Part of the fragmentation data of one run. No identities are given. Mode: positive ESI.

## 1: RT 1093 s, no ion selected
428.40=33,428.90=67,429.40=33,431.90=33,443.80=33,
453.50=100,453.77=67,454.05=33,454.40=33,467.70=33

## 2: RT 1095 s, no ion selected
427.20=50,639.40=100,703.80=50

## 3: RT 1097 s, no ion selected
446.30=100

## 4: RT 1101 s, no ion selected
426.40=50,427.70=50,439.80=50,453.30=50,453.95=50,
454.02=100,454.35=50,499.10=50,509.40=50,513.30=50

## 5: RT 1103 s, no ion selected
466.50=100

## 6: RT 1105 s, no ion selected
420.10=100,453.10=100

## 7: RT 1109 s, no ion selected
410.20=50,423.50=50,453.45=50,453.80=50,454.10=100,
454.40=50,455.50=50,468.30=50,470.00=50,513.90=50

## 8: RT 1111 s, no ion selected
438.80=100,723.10=100

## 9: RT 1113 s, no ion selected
458.30=100,1163.40=100

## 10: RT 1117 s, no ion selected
409.20=100,431.50=100,453.75=100,454.10=100,454.50=100,
471.10=100,481.50=100,494.70=100,550.20=100

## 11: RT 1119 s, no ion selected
409.80=100,439.40=100

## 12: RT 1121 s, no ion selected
507.10=100

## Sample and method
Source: Mus musculus
Mass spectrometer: ABI Sciex 4000 QTrap
Method: reversed phase, PE detection
Material: cultured mouse embryonic fibroblasts
Sample: chromatography: Reversed phase; Aquity BEH C18 (150 × 1.0 mm, 1.7 μm)
Title: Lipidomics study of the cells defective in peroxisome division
